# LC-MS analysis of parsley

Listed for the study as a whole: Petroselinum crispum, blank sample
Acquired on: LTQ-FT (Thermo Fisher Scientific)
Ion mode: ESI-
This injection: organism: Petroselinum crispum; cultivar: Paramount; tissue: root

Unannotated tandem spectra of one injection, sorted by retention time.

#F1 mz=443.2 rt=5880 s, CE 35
169.2 (23), 176.2 (18), 213.3 (19),
271.1 (27), 283.0 (30), 293.2 (24),
300.1 (15), 302.1 (15), 303.5 (19),
339.4 (40), 353.3 (36), 380.3 (22),
387.2 (100), 397.1 (26), 399.4 (86),
407.5 (54), 413.7 (23), 415.6 (22),
416.7 (24), 424.7 (90), 425.4 (42),
428.3 (22)

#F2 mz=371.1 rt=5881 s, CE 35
112.8 (86), 192.1 (2), 209.1 (10),
213.3 (3), 227.2 (2), 269.1 (6),
273.0 (3), 291.3 (5), 299.4 (10),
311.4 (3), 313.3 (2), 315.5 (3),
325.2 (6), 326.7 (7), 327.4 (5),
335.2 (7), 337.2 (2), 343.3 (7),
352.6 (15), 353.3 (100), 355.5 (10),
371.3 (9)

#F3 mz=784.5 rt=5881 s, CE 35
439.2 (4), 453.5 (4), 454.4 (100),
603.4 (3), 648.8 (2), 665.1 (2),
720.4 (3), 721.8 (3), 740.8 (4),
746.7 (5), 747.8 (5), 748.7 (17),
765.9 (3), 767.2 (3)

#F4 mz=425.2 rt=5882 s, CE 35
256.2 (11), 271.2 (17), 273.3 (28),
277.4 (10), 300.2 (12), 328.2 (16),
335.3 (8), 341.2 (10), 342.3 (9),
343.4 (17), 351.1 (13), 353.4 (14),
363.7 (11), 365.3 (17), 369.0 (11),
379.4 (22), 381.5 (21), 397.3 (34),
406.8 (41), 407.5 (100), 409.6 (10),
425.0 (12)

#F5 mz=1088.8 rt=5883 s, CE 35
712.6 (8), 758.8 (7), 776.6 (6),
785.0 (3), 793.9 (3), 820.6 (6),
860.4 (8), 891.9 (7), 980.4 (6),
1030.2 (10), 1042.6 (100), 1052.8 (5),
1071.3 (31), 1073.5 (23), 1082.5 (3),
1088.7 (8)

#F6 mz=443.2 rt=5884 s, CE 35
168.2 (8), 225.1 (6), 271.3 (6),
272.2 (9), 273.3 (8), 291.6 (10),
309.4 (12), 317.2 (9), 329.4 (7),
337.2 (6), 353.4 (17), 381.1 (100),
383.4 (8), 388.4 (22), 389.6 (13),
399.4 (21), 401.4 (7), 409.7 (7),
417.2 (6), 426.0 (15), 427.4 (52),
435.2 (6)

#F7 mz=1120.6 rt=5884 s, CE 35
714.3 (73), 752.0 (59), 789.6 (26),
790.7 (100), 867.8 (28), 968.4 (95),
973.8 (70), 1019.1 (68), 1074.9 (45),
1101.4 (27), 1102.4 (65), 1103.5 (49),
1121.0 (17)

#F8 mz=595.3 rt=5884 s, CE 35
223.1 (17), 241.0 (52), 279.4 (23),
315.2 (100), 324.8 (29), 347.5 (13),
436.3 (20), 451.3 (12), 465.5 (11),
482.9 (12), 494.5 (16), 531.1 (25),
541.3 (30), 549.4 (29), 551.1 (27),
552.0 (12), 559.6 (12), 567.1 (13),
576.3 (10), 577.5 (45), 578.4 (54),
579.3 (16)

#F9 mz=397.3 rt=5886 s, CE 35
176.3 (7), 200.7 (10), 217.0 (8),
251.1 (8), 267.3 (8), 272.0 (9),
279.3 (10), 297.2 (14), 323.3 (19),
325.4 (25), 326.1 (7), 337.3 (19),
339.5 (13), 343.3 (100), 351.2 (40),
353.2 (45), 354.2 (12), 361.2 (13),
368.8 (16), 369.4 (22), 378.9 (54),
379.8 (89)

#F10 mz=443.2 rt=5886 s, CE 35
221.3 (12), 237.2 (6), 271.4 (7),
333.0 (7), 337.4 (8), 339.4 (6),
353.5 (7), 355.1 (15), 359.3 (6),
381.2 (100), 383.0 (7), 388.4 (10),
389.4 (20), 399.1 (10), 401.4 (26),
414.4 (5), 417.7 (7), 418.6 (6),
426.7 (16), 427.5 (17), 429.2 (11),
430.2 (5)

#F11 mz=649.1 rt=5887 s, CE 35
320.0 (39), 325.8 (38), 379.1 (43),
390.5 (35), 400.2 (45), 449.4 (34),
461.1 (63), 515.6 (38), 553.5 (36),
593.4 (41), 594.3 (42), 595.4 (48),
601.3 (45), 602.9 (69), 604.5 (76),
605.4 (100), 612.2 (41), 619.9 (36),
620.6 (38), 630.6 (86), 631.4 (94),
648.9 (42)

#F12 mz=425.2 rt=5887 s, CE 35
175.5 (10), 205.3 (5), 229.1 (6),
271.0 (4), 277.3 (6), 312.7 (5),
325.2 (5), 335.2 (5), 341.1 (9),
349.3 (8), 353.5 (13), 363.5 (18),
371.0 (12), 379.2 (27), 381.4 (14),
382.3 (11), 383.3 (7), 389.3 (8),
396.6 (5), 397.3 (10), 407.3 (100),
425.0 (7)

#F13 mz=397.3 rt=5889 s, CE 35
125.9 (5), 223.0 (15), 238.9 (8),
253.1 (9), 267.4 (6), 279.4 (11),
307.2 (8), 309.2 (13), 323.2 (7),
325.5 (17), 337.5 (19), 339.3 (15),
343.5 (100), 351.2 (11), 353.2 (45),
354.4 (13), 355.2 (8), 359.3 (6),
361.0 (4), 374.9 (5), 379.2 (65),
380.0 (29)

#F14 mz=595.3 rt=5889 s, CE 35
223.1 (36), 224.2 (14), 241.1 (44),
257.1 (12), 279.2 (49), 315.2 (100),
317.4 (11), 327.4 (11), 340.2 (13),
360.0 (10), 375.7 (10), 430.6 (18),
436.5 (11), 503.9 (21), 527.2 (11),
531.1 (48), 531.8 (20), 541.3 (31),
549.3 (30), 550.6 (16), 577.1 (83),
578.5 (35)

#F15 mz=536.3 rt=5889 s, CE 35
189.1 (16), 245.0 (19), 274.1 (20),
291.3 (32), 311.7 (37), 355.2 (14),
371.3 (17), 379.2 (15), 406.5 (21),
407.5 (15), 409.4 (15), 448.4 (18),
452.4 (23), 468.4 (39), 474.6 (31),
482.7 (21), 490.4 (100), 491.6 (15),
492.4 (38), 518.5 (54), 519.6 (40),
521.5 (91)

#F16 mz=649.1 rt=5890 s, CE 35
279.5 (21), 297.3 (18), 327.0 (14),
409.8 (16), 418.2 (42), 436.9 (18),
544.3 (15), 562.4 (21), 563.3 (18),
571.6 (19), 576.2 (28), 588.5 (20),
593.6 (45), 594.4 (25), 595.4 (18),
603.3 (23), 604.1 (19), 605.4 (100),
613.1 (23), 630.9 (28), 631.8 (17),
649.3 (33)

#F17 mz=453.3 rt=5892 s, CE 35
407.7 (35), 408.4 (100), 435.7 (5),
436.7 (2)

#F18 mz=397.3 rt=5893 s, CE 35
193.1 (6), 243.2 (3), 271.0 (4),
279.5 (4), 289.1 (4), 313.2 (8),
325.4 (19), 335.5 (8), 336.4 (6),
343.3 (100), 345.2 (8), 351.3 (11),
353.3 (26), 354.5 (14), 359.2 (5),
361.2 (6), 362.0 (10), 369.4 (5),
377.5 (7), 378.7 (14), 379.4 (34),
380.4 (9)

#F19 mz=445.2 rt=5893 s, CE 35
223.5 (5), 225.0 (4), 271.1 (9),
277.2 (7), 303.1 (4), 338.4 (5),
345.5 (4), 353.3 (10), 354.1 (9),
355.3 (4), 381.1 (100), 384.1 (4),
388.2 (16), 389.4 (19), 390.1 (5),
399.3 (22), 401.4 (9), 409.1 (35),
411.3 (4), 427.1 (21), 427.8 (11),
437.1 (7)

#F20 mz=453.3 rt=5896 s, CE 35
407.4 (100), 435.2 (5)

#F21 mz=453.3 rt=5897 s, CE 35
407.5 (12), 408.5 (100), 436.0 (5)

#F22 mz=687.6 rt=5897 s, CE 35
263.1 (5), 282.1 (3), 292.3 (4),
349.0 (2), 355.3 (3), 379.3 (3),
602.9 (9), 611.6 (4), 612.8 (2),
619.2 (2), 629.3 (6), 641.7 (100),
643.2 (16), 659.4 (3), 665.1 (4),
669.3 (11), 670.2 (2), 671.3 (4),
672.4 (4), 674.0 (3), 687.3 (3)

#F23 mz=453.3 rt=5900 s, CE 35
407.4 (100), 435.1 (5)

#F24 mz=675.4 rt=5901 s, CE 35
283.2 (13), 303.3 (14), 309.4 (19),
351.2 (17), 420.7 (18), 437.5 (75),
446.5 (12), 463.4 (47), 479.4 (52),
493.4 (15), 502.9 (16), 506.5 (20),
529.7 (18), 543.2 (13), 545.4 (13),
547.4 (23), 595.4 (26), 613.9 (15),
631.4 (100), 656.2 (17), 657.1 (18),
657.8 (18)

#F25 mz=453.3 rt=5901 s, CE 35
407.5 (18), 408.3 (100), 435.2 (4),
436.2 (6)

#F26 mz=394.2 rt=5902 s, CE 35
135.9 (28), 152.2 (6), 181.9 (91),
226.0 (100), 227.3 (28), 265.3 (5),
273.2 (6), 302.2 (7), 313.2 (14),
319.5 (12), 338.1 (6), 340.2 (7),
343.2 (8), 348.0 (12), 350.1 (37),
353.6 (6), 358.2 (25), 367.3 (7),
368.4 (5), 375.3 (29), 376.2 (46),
376.8 (17)

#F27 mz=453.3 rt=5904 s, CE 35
407.4 (100), 435.3 (3)

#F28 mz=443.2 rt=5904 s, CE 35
134.9 (13), 211.4 (12), 277.3 (17),
279.2 (43), 293.0 (16), 311.2 (28),
344.5 (12), 353.3 (60), 355.1 (19),
381.6 (18), 385.8 (12), 387.5 (100),
388.4 (33), 389.5 (46), 396.2 (12),
397.4 (35), 398.3 (38), 399.3 (35),
407.4 (50), 413.9 (13), 424.5 (37),
425.2 (60)

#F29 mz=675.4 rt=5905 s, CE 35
205.2 (10), 269.0 (12), 285.4 (9),
317.5 (10), 337.3 (11), 352.5 (17),
378.6 (12), 399.5 (14), 419.6 (14),
420.4 (13), 437.4 (42), 463.3 (35),
479.3 (29), 530.4 (13), 548.1 (19),
587.5 (9), 594.4 (13), 595.4 (14),
613.3 (10), 628.9 (16), 631.4 (100),
657.0 (14)

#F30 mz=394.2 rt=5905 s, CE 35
135.9 (26), 148.3 (9), 182.0 (37),
220.4 (5), 221.4 (7), 226.0 (100),
243.9 (5), 289.2 (8), 293.4 (6),
294.2 (8), 321.4 (6), 324.0 (3),
331.1 (5), 347.6 (8), 349.5 (24),
350.3 (33), 351.2 (6), 356.8 (5),
358.0 (6), 360.4 (4), 375.0 (5),
376.1 (17)

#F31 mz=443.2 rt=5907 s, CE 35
128.1 (15), 193.1 (10), 233.3 (12),
271.2 (27), 287.3 (10), 292.9 (19),
321.3 (16), 327.5 (13), 335.4 (17),
345.3 (14), 353.4 (22), 355.4 (9),
370.8 (9), 387.3 (84), 389.6 (13),
397.5 (16), 399.3 (65), 407.4 (40),
413.3 (25), 415.4 (10), 425.2 (100),
428.1 (9)

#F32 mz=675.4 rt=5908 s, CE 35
205.1 (29), 269.2 (13), 283.3 (14),
287.5 (12), 299.5 (10), 311.1 (13),
345.4 (23), 373.2 (11), 393.5 (26),
415.4 (11), 437.3 (73), 463.3 (38),
477.6 (19), 479.5 (41), 589.8 (15),
613.6 (14), 629.3 (15), 631.4 (100),
639.5 (14), 657.2 (49), 658.2 (10),
675.0 (15)

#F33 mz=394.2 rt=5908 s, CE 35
136.2 (28), 148.1 (41), 182.0 (83),
225.9 (100), 272.9 (33), 278.3 (34),
288.6 (25), 290.8 (13), 308.7 (19),
313.4 (13), 322.1 (18), 326.5 (18),
338.3 (35), 345.2 (16), 348.1 (26),
349.4 (24), 350.3 (84), 351.4 (30),
357.5 (17), 358.4 (21), 375.8 (97),
376.7 (49)

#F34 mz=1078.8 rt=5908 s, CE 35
636.0 (3), 748.3 (24), 749.8 (24),
750.5 (100), 825.8 (3), 848.2 (3),
978.2 (4)

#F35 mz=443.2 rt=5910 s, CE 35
231.1 (12), 239.6 (18), 259.1 (20),
262.5 (13), 269.2 (15), 293.1 (16),
313.6 (17), 331.4 (13), 335.3 (17),
353.4 (48), 369.0 (31), 371.2 (31),
387.4 (100), 389.4 (39), 397.1 (21),
398.7 (14), 399.5 (43), 401.7 (16),
407.5 (29), 415.5 (31), 424.5 (28),
425.4 (51)

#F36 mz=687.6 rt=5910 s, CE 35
412.7 (3), 416.0 (3), 417.8 (3),
425.5 (4), 433.0 (5), 437.3 (3),
510.5 (2), 559.0 (2), 591.6 (5),
626.4 (6), 641.7 (100), 643.6 (3),
669.2 (11), 671.0 (8), 687.7 (4)

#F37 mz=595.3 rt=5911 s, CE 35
223.0 (56), 241.0 (75), 279.3 (40),
311.1 (13), 315.2 (100), 393.7 (12),
399.5 (12), 436.5 (25), 440.2 (16),
449.1 (18), 519.7 (13), 521.4 (12),
523.6 (14), 527.4 (22), 531.1 (15),
535.4 (19), 537.5 (18), 538.3 (14),
550.8 (28), 551.6 (42), 577.5 (74),
578.4 (15)

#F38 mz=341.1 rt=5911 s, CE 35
113.0 (5), 118.8 (3), 143.0 (8),
161.0 (5), 178.9 (27), 183.0 (3),
184.2 (2), 199.2 (3), 211.3 (2),
239.2 (2), 255.2 (2), 279.4 (100),
285.2 (2), 287.1 (3), 295.2 (3),
297.0 (7), 299.5 (2), 322.5 (15),
323.3 (51), 324.2 (6), 325.2 (3)

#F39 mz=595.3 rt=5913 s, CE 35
223.0 (26), 241.0 (27), 264.9 (12),
279.3 (58), 315.1 (100), 333.3 (34),
393.5 (14), 411.7 (8), 459.3 (19),
481.4 (9), 495.1 (8), 522.7 (11),
531.1 (18), 535.6 (8), 536.5 (19),
541.4 (18), 551.5 (32), 563.3 (15),
565.4 (8), 577.0 (40), 577.6 (37),
579.1 (28)

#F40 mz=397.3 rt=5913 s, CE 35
148.8 (5), 200.2 (4), 201.0 (4),
213.1 (5), 265.4 (10), 311.3 (9),
313.6 (16), 325.1 (14), 335.8 (6),
339.4 (38), 343.4 (43), 344.0 (10),
351.1 (19), 353.1 (38), 354.5 (10),
359.2 (16), 361.6 (5), 369.3 (11),
378.3 (7), 379.3 (100), 380.1 (10),
389.3 (6)

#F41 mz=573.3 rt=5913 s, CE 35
341.4 (2), 355.3 (2), 389.5 (5),
401.2 (3), 419.2 (3), 439.2 (3),
443.0 (13), 444.4 (4), 484.9 (2),
496.0 (3), 501.6 (4), 506.7 (2),
519.5 (100), 529.1 (62), 541.5 (2),
555.0 (10), 555.8 (6), 556.7 (3)

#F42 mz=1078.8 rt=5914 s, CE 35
735.7 (6), 748.6 (57), 749.7 (46),
750.6 (100), 895.7 (2), 1033.5 (2),
1063.4 (4)

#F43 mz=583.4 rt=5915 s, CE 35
295.2 (17), 309.2 (100), 313.5 (26),
316.9 (20), 327.3 (44), 365.2 (42),
441.5 (25), 458.2 (48), 465.0 (23),
481.0 (69), 501.5 (25), 507.7 (86),
519.4 (29), 523.8 (22), 527.8 (18),
537.4 (23), 539.3 (24), 540.4 (52),
547.4 (42), 556.3 (28), 565.3 (87),
583.4 (24)

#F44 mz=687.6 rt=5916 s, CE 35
276.7 (3), 385.1 (3), 416.0 (4),
432.8 (3), 465.5 (8), 613.2 (2),
641.7 (100), 643.2 (3), 644.0 (2),
648.8 (3), 657.3 (4), 669.2 (10),
671.2 (3)

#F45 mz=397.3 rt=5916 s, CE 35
189.2 (11), 226.1 (11), 229.2 (4),
270.3 (6), 307.4 (4), 309.3 (5),
313.2 (5), 315.0 (4), 324.8 (4),
325.5 (30), 327.4 (4), 329.1 (4),
336.1 (4), 338.1 (4), 339.3 (22),
343.3 (61), 351.2 (6), 353.2 (30),
361.2 (9), 367.3 (6), 377.5 (7),
379.2 (100)

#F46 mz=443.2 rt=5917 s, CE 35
169.3 (6), 247.4 (5), 297.5 (6),
315.1 (7), 337.5 (13), 353.3 (7),
365.2 (7), 369.1 (5), 381.1 (100),
387.2 (9), 388.1 (14), 389.7 (9),
399.6 (19), 400.5 (15), 401.3 (20),
407.4 (10), 409.5 (6), 413.6 (10),
416.6 (5), 427.2 (44), 428.3 (10),
438.2 (9)

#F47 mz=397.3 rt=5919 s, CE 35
145.1 (7), 167.8 (6), 194.8 (4),
211.1 (4), 213.3 (4), 273.0 (6),
281.3 (5), 287.4 (9), 301.3 (15),
313.3 (35), 325.3 (50), 338.3 (6),
339.4 (43), 343.4 (100), 350.9 (20),
353.3 (10), 354.3 (12), 355.3 (4),
361.4 (4), 369.2 (16), 377.2 (10),
379.3 (85)

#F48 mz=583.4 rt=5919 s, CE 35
255.3 (29), 313.5 (34), 347.4 (34),
365.2 (71), 479.4 (29), 481.6 (37),
507.5 (36), 509.5 (80), 512.5 (31),
519.5 (58), 521.7 (27), 529.3 (25),
536.8 (22), 539.0 (52), 540.1 (80),
541.5 (51), 545.4 (47), 547.3 (40),
555.0 (28), 560.2 (27), 564.9 (100),
566.3 (24)

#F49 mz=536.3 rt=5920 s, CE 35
260.2 (45), 282.7 (21), 320.0 (19),
357.2 (31), 363.5 (41), 378.6 (23),
420.3 (30), 450.6 (35), 451.8 (33),
461.3 (32), 467.4 (35), 468.4 (100),
473.7 (36), 482.3 (25), 490.3 (84),
491.1 (45), 492.5 (42), 500.4 (25),
515.2 (20), 519.3 (33), 521.4 (85),
534.0 (36)

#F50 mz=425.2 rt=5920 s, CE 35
245.2 (11), 257.4 (7), 296.9 (7),
321.1 (6), 335.4 (8), 337.2 (6),
341.2 (9), 352.7 (24), 353.3 (35),
357.2 (9), 362.8 (11), 363.9 (13),
368.0 (7), 371.1 (13), 379.4 (100),
380.4 (11), 381.2 (27), 389.5 (8),
394.0 (6), 406.8 (35), 407.5 (90),
408.5 (17)

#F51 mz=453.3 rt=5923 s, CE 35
407.9 (42), 408.5 (100), 410.0 (3),
435.5 (2), 436.3 (3)

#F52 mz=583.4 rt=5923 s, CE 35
313.3 (11), 365.1 (22), 373.1 (35),
383.2 (16), 393.2 (11), 407.3 (11),
457.9 (11), 473.4 (37), 479.4 (16),
480.1 (16), 485.4 (14), 489.8 (13),
493.9 (11), 507.2 (49), 519.5 (19),
539.3 (15), 540.4 (12), 547.2 (36),
551.6 (26), 555.3 (26), 565.9 (100),
567.4 (33)

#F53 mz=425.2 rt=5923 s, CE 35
245.3 (16), 259.1 (20), 277.3 (19),
300.3 (11), 323.5 (13), 327.3 (19),
333.1 (11), 337.2 (15), 339.6 (12),
340.9 (15), 343.1 (19), 353.1 (71),
363.5 (19), 371.7 (27), 379.5 (50),
380.5 (17), 381.4 (55), 389.1 (25),
403.2 (12), 404.9 (11), 406.6 (32),
407.5 (100)

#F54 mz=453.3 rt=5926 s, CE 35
407.4 (100), 435.1 (5)

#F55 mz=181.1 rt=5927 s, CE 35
58.9 (6), 70.9 (4), 85.0 (4),
88.9 (28), 101.0 (40), 113.0 (10),
115.0 (4), 118.8 (30), 130.9 (17),
143.0 (10), 148.9 (9), 161.0 (7),
163.0 (100)

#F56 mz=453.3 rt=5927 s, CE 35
408.4 (100), 436.1 (5)

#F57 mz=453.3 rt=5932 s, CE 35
407.4 (100), 435.0 (4)

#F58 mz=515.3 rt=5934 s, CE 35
245.2 (17), 279.2 (16), 304.2 (13),
327.4 (13), 340.8 (8), 358.2 (8),
397.2 (14), 403.6 (18), 411.7 (20),
423.3 (30), 430.3 (7), 455.1 (8),
455.7 (11), 461.4 (26), 469.5 (57),
471.6 (100), 474.3 (26), 478.9 (17),
479.6 (18), 487.4 (16), 497.1 (50),
497.8 (19)

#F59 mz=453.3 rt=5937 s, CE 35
407.4 (100), 435.0 (4)

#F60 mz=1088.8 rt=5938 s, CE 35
375.5 (4), 389.1 (8), 492.5 (12),
551.6 (12), 714.2 (8), 739.6 (4),
740.6 (6), 758.7 (49), 759.5 (13),
803.5 (5), 806.7 (11), 820.9 (15),
836.7 (3), 919.5 (5), 924.5 (18),
928.7 (6), 930.5 (5), 982.1 (5),
1043.2 (100), 1043.9 (61), 1053.3 (12),
1054.1 (5)

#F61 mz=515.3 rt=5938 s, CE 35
296.9 (9), 347.4 (11), 359.5 (26),
364.3 (9), 384.3 (9), 385.3 (15),
387.0 (18), 425.3 (15), 431.2 (8),
453.3 (15), 457.4 (11), 460.5 (6),
469.4 (67), 471.5 (100), 472.3 (15),
485.6 (38), 496.4 (13), 497.4 (51),
499.1 (23), 500.2 (12), 509.2 (33),
515.5 (12)

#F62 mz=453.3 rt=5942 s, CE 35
408.2 (100), 435.9 (5)

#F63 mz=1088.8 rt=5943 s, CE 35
469.5 (8), 475.3 (4), 703.5 (6),
711.9 (8), 712.8 (6), 758.6 (42),
759.5 (7), 789.4 (13), 791.5 (10),
817.7 (6), 835.7 (4), 838.4 (4),
879.3 (3), 916.1 (5), 987.4 (14),
989.3 (11), 1043.1 (86), 1043.8 (100),
1045.8 (2)
